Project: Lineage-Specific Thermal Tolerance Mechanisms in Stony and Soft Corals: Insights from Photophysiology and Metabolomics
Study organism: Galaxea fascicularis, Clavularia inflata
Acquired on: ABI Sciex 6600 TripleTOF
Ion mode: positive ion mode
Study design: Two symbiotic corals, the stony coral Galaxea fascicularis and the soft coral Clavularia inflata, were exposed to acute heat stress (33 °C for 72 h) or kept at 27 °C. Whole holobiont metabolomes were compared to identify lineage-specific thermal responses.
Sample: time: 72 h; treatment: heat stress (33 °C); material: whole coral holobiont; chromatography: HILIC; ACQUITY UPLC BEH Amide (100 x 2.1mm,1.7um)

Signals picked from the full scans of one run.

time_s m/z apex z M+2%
10 83.060 2.6e7 - -
10 110.071 1.8e7 - -
14 126.077 1.6e7 - -
16 83.060 2.6e7 - -
28 83.061 2.3e7 - -
28 110.071 1.4e7 - -
28 97.076 1.3e7 - -
31 663.454 2.1e8 1 11
31 607.392 3.3e7 1 -
31 937.569 2.9e7 1 -
31 545.493 2.8e7 - -
31 573.525 2.2e7 - -
31 429.373 2.2e8 1 -
31 269.226 3.6e7 1 -
31 267.211 3.4e7 1 -
31 503.389 3.1e7 1 -
31 659.272 2.2e7 - -
31 537.393 2.1e7 - -
31 587.446 2.0e7 - -
31 262.217 2.0e7 - -
32 428.389 1.3e8 1 -
32 446.399 1.3e8 - -
32 301.216 9.7e7 1 -
32 501.373 7.5e7 1 -
32 519.307 7.2e7 - -
32 512.504 6.2e7 1 -
32 519.384 5.7e7 1 -
32 497.342 3.0e7 1 -
32 559.377 2.9e7 1 -
32 579.261 2.8e7 - -
32 535.378 2.6e7 1 -
32 227.179 2.0e7 1 -
32 585.428 2.0e7 1 -
32 339.195 1.7e7 - -
32 617.382 1.4e7 - -
32 575.374 1.3e7 - -
33 299.201 3.8e8 1 -
33 563.266 1.5e8 1 -
33 517.368 8.4e7 1 -
33 499.357 7.6e7 1 -
33 357.206 5.3e7 - -
33 515.352 4.5e7 1 -
33 533.363 4.5e7 1 -
33 281.190 4.5e7 1 -
33 203.179 4.2e7 1 -
33 439.209 4.1e7 - -
33 253.195 3.9e7 1 -
33 545.255 3.3e7 - -
33 410.232 3.1e7 - -
33 280.263 3.1e7 - -
33 358.238 2.2e7 - -
33 121.101 2.1e7 - -
33 283.206 2.0e7 - -
33 255.211 2.0e7 - -
33 428.243 1.9e7 - -
33 271.242 1.9e7 1 -
33 95.086 1.6e7 - -
33 344.258 1.6e7 - -
33 219.138 1.4e7 - -
33 81.070 1.4e7 - -
33 328.263 1.4e7 - -
33 243.138 1.3e7 - -
33 346.274 4.1e7 - -
33 462.394 3.6e7 - -
33 201.164 2.4e7 1 -
33 317.211 2.2e7 - -
33 219.174 1.9e7 - -
33 746.593 1.8e7 1 -
33 551.373 1.8e7 - -
33 310.238 1.8e7 - -
33 437.305 1.4e7 - -
34 583.414 1.6e8 1 -
34 553.331 1.0e8 1 -
34 582.405 9.8e7 - -
34 565.404 4.3e7 1 -
34 613.352 3.9e7 - -
34 225.164 3.2e7 1 -
34 641.420 2.1e7 1 -
34 378.166 1.8e7 - -
34 91.054 1.8e7 - -
34 535.321 1.7e7 - -
34 131.086 1.5e7 - -
34 107.086 1.3e7 - -
34 187.148 1.3e7 - -
35 297.185 1.7e9 1 2
35 533.255 9.4e8 1 7
35 315.195 6.8e8 1 2
35 251.179 1.5e8 1 -
35 279.174 1.4e8 1 -
35 271.169 9.0e7 1 4
35 397.198 8.2e7 1 -
35 469.306 7.6e7 1 7
35 241.122 6.6e7 1 -
35 269.190 6.3e7 1 -
35 159.117 4.8e7 1 -
35 169.101 4.7e7 1 -
35 413.172 4.0e7 1 -
35 155.085 3.8e7 - -
35 375.217 3.7e7 1 -
35 183.117 3.6e7 1 -
35 195.117 3.6e7 1 -
35 157.101 3.6e7 1 -
35 255.138 3.5e7 - -
35 145.101 3.5e7 - -
35 337.177 3.5e7 1 -
35 229.122 3.5e7 1 -
35 209.132 3.3e7 1 -
35 211.148 3.1e7 1 -
35 171.117 3.1e7 1 -
35 227.107 3.0e7 - -
35 518.493 2.9e7 - -
35 215.107 2.9e7 - -
35 181.101 2.9e7 - -
35 201.091 2.7e7 - -
35 406.259 2.6e7 1 -
35 147.117 2.6e7 - -
35 189.091 2.5e7 - -
35 282.279 2.4e7 - -
35 197.132 2.4e7 1 -
35 287.200 2.3e7 - -
35 185.132 2.3e7 1 -
35 173.132 2.3e7 1 -
35 392.243 2.2e7 1 -
35 203.107 2.1e7 - -
35 223.148 2.1e7 - -
35 788.494 2.0e7 - -
35 191.107 1.9e7 - -
35 261.164 1.9e7 - -
35 165.070 1.8e7 - -
35 175.075 1.8e7 - -
35 167.085 1.8e7 - -
35 109.101 1.7e7 - -
35 133.101 1.7e7 - -
35 161.132 1.5e7 - -
35 223.112 1.5e7 - -
35 231.138 1.4e7 - -
35 117.070 1.4e7 - -
35 213.127 1.3e7 - -
35 766.452 1.3e7 - -
35 213.091 1.3e7 - -
35 419.254 3.7e7 1 -
35 496.306 2.9e7 - -
35 199.148 1.9e7 - -
35 173.096 1.5e7 - -
35 433.270 1.3e7 - -
36 615.405 1.2e8 1 20
36 567.260 8.8e7 1 -
36 598.400 2.9e7 - -
36 391.336 2.0e7 - -
36 287.237 1.9e7 - -
36 555.383 1.7e7 - -
36 613.425 1.5e7 1 -
36 675.426 1.5e7 1 -
36 163.112 1.3e7 - -
37 415.211 3.4e8 1 -
37 425.341 1.1e8 1 -
37 549.250 9.0e7 1 -
37 581.399 7.4e7 - -
37 119.086 6.9e7 1 -
37 599.407 4.6e7 1 -
37 572.504 4.2e7 1 -
37 598.427 3.4e7 - -
37 563.388 3.3e7 1 -
37 443.352 3.1e7 1 -
37 597.393 2.9e7 - -
37 285.221 2.7e7 - -
37 432.238 2.0e7 - -
37 135.081 1.7e7 - -
37 303.232 1.6e7 - -
37 181.122 1.6e7 - -
37 630.415 1.5e7 - -
37 601.425 1.5e7 1 -
37 387.180 2.2e8 1 -
37 451.342 7.7e7 - -
37 105.070 7.4e7 - -
37 359.234 3.4e7 - -
37 646.374 2.9e7 - -
37 629.347 2.5e7 1 -
37 474.358 1.9e7 - -
37 121.065 1.8e7 - -
37 569.326 1.6e7 1 -
37 551.265 1.4e7 1 -
37 118.065 1.4e7 - -
37 579.383 1.4e7 - -
38 457.331 1.6e8 1 -
38 423.310 1.2e8 1 3
38 478.280 9.2e7 1 -
38 439.321 9.0e7 1 -
38 498.416 7.9e7 1 -
38 364.263 7.0e7 - -
38 478.389 6.3e7 1 -
38 389.320 6.3e7 - -
38 484.400 4.5e7 1 -
38 454.373 3.6e7 - -
38 492.369 3.4e7 1 -
38 452.373 2.8e7 1 -
38 480.406 2.7e7 - -
38 692.510 2.2e7 - -
38 460.378 2.0e7 - -
38 407.330 1.6e7 - -
38 405.277 1.6e7 - -
38 442.368 1.6e7 - -
38 466.389 1.6e7 - -
38 429.337 1.5e7 - -
38 395.280 1.4e7 - -
38 455.316 1.4e7 1 -
39 441.336 7.2e8 1 -
39 165.091 6.0e8 1 -
39 459.347 2.0e8 1 6
39 470.384 7.3e7 1 -
39 217.122 7.2e7 1 -
39 423.326 5.1e7 1 -
39 382.274 3.2e7 - -
39 475.342 3.1e7 1 -
39 365.268 2.8e7 - -
39 205.122 2.6e7 - -
39 232.170 2.3e7 1 -
39 137.096 2.1e7 - -
39 438.357 1.9e7 1 -
39 206.154 1.5e7 - -
39 289.253 1.4e7 - -
39 349.274 5.0e8 1 -
39 377.305 4.5e8 1 -
39 494.384 3.4e8 - -
39 383.279 1.5e8 1 -
39 367.284 1.3e8 1 -
39 333.242 1.0e8 1 -
39 407.292 1.0e8 1 -
39 362.269 9.4e7 - -
39 295.238 8.3e7 1 -
39 436.269 7.5e7 1 -
39 476.373 7.1e7 - -
39 395.316 6.3e7 - -
39 411.311 5.9e7 1 -
39 440.352 5.8e7 1 -
39 331.227 5.7e7 1 -
39 420.274 4.9e7 1 -
39 321.242 4.4e7 - -
39 335.258 4.0e7 1 -
39 266.175 3.4e7 - -
39 347.258 2.9e7 - -
39 565.245 2.8e7 1 -
39 359.258 2.7e7 - -
39 98.984 2.6e7 - -
39 331.263 2.5e7 - -
39 379.261 2.1e7 - -
39 393.277 2.0e7 - -
39 510.379 1.8e7 1 -
39 538.375 1.8e7 - -
39 155.010 1.7e7 - -
39 337.274 1.5e7 - -
39 375.290 1.5e7 - -
39 593.276 1.4e7 - -
39 359.294 1.4e7 - -
39 257.190 1.4e7 - -
39 319.227 1.3e7 - -
39 277.180 1.3e7 - -
40 607.436 7.4e7 1 -
40 246.097 5.4e7 - -
40 609.451 4.1e7 1 -
40 635.467 2.5e7 - -
40 250.180 1.4e7 - -
40 611.467 1.4e7 1 -
41 406.259 1.3e7 - -
42 272.201 2.6e7 1 -
42 734.557 2.3e7 1 -
42 720.541 1.3e7 1 22
44 330.337 4.6e7 1 -
44 224.165 1.3e7 - -
47 302.305 2.5e7 1 -
47 372.384 1.5e8 1 3
48 358.368 8.5e7 1 3
48 381.300 1.5e7 1 -
49 344.352 1.0e8 1 3
49 436.269 5.9e7 1 3
49 633.452 4.0e7 1 -
49 812.530 3.5e7 1 -
49 635.467 3.3e7 1 11
49 814.545 2.9e7 1 17
49 359.258 2.5e7 1 -
50 607.436 1.1e8 1 -
50 333.242 9.7e7 1 -
50 786.515 8.7e7 1 -
50 609.451 6.5e7 1 -
50 788.529 5.1e7 1 -
50 331.227 4.5e7 1 -
50 335.258 3.1e7 1 -
50 611.467 2.0e7 1 -
50 337.274 1.5e7 1 -
50 791.471 1.4e7 1 -
51 378.264 1.4e7 1 -
51 305.211 1.3e7 - -
53 377.305 1.6e8 1 4
53 411.311 1.1e8 1 4
53 318.300 3.1e7 1 -
53 395.316 9.5e7 1 4
53 359.295 1.7e7 1 -
55 295.238 4.5e7 1 -
55 383.279 2.4e8 1 4
55 277.180 2.1e7 1 -
56 381.300 6.6e7 1 5
57 349.274 2.6e8 1 3
57 367.284 1.8e8 1 3
57 331.263 2.6e7 1 -
59 365.269 2.1e7 1 -
59 165.091 2.9e7 1 -
60 246.097 5.7e7 1 -
60 355.248 1.8e7 1 -
60 612.409 1.7e7 1 7
60 168.066 1.5e7 1 -
60 126.055 1.5e7 1 -
61 321.242 2.2e7 1 -
62 438.358 1.4e7 1 -
63 339.253 2.1e7 1 -
68 330.337 6.6e7 1 3
69 407.292 1.3e8 1 3
69 98.984 2.3e7 - -
70 424.319 2.2e7 1 -
70 393.276 2.1e7 1 -
70 429.274 1.3e7 1 -
70 379.261 2.2e7 1 -
71 302.305 6.1e7 1 2
71 878.569 1.3e7 1 20
75 274.274 6.5e8 1 2
76 84.044 1.5e7 1 -
78 318.300 1.4e8 1 2
78 362.326 2.2e7 1 -
78 565.245 2.0e7 1 8
78 386.399 1.6e7 1 -
78 372.383 2.8e8 1 4
80 358.368 1.6e8 1 3
80 204.087 7.4e7 1 -
80 138.055 2.6e7 1 -
80 186.076 2.3e7 - -
80 84.044 1.8e7 - -
80 570.398 1.8e7 1 9
81 126.055 1.7e7 - -
82 344.352 2.3e8 1 3
82 548.416 1.9e7 1 7
82 246.243 3.1e7 1 -
83 872.603 1.4e8 1 20
84 110.071 1.4e7 - -
86 83.060 2.3e7 - -
87 572.504 2.3e7 1 9
88 734.556 2.1e7 1 14
89 97.076 1.4e7 - -
89 720.541 1.4e7 1 19
90 99.055 1.6e7 - -
90 395.315 1.6e7 1 -
90 377.305 1.6e7 1 -
90 98.071 1.3e7 - -
92 218.211 2.7e7 1 -
98 768.590 1.0e8 1 14
98 99.055 1.6e7 - -
102 97.076 1.3e7 - -
102 367.284 3.0e7 1 4
102 349.274 1.6e7 1 -
104 546.400 2.8e7 1 -
104 124.087 1.4e7 - -
104 568.382 1.3e7 1 -
112 800.603 5.6e8 1 16
112 88.956 2.6e7 - -
113 313.274 1.5e7 1 -
113 533.272 3.6e7 1 -
114 349.237 1.5e8 1 -
114 351.253 8.6e7 1 2
114 257.190 5.1e7 1 3
114 528.317 3.9e7 1 -
114 259.206 2.3e7 1 -
114 239.179 1.8e7 1 -
114 530.333 1.6e7 1 -
114 535.288 1.6e7 1 14
114 215.179 1.5e7 1 -
115 188.092 1.0e8 1 1
115 170.081 6.3e7 1 -
115 84.044 1.7e7 - -
115 766.619 2.6e7 1 -
116 598.429 2.8e7 1 7
117 385.164 1.8e7 1 -
117 83.060 1.5e7 - -
118 576.447 2.4e7 1 8
119 198.079 1.5e9 1 4
119 118.123 3.5e8 1 -
119 315.195 1.6e8 1 4
119 220.061 7.0e7 1 5
119 100.112 2.9e7 1 -
119 236.035 2.4e7 1 9
120 614.206 3.2e7 1 17
120 119.126 2.4e7 - -
120 417.134 2.3e7 1 9
120 401.159 1.3e7 1 -
120 609.250 1.3e7 1 12
121 154.053 1.8e7 - -
121 710.557 1.6e7 1 12
121 168.065 1.3e7 1 -
122 204.087 1.8e8 1 1
122 570.398 8.5e7 1 6
122 548.416 6.4e7 1 7
122 138.055 6.2e7 1 -
122 186.076 5.3e7 1 -
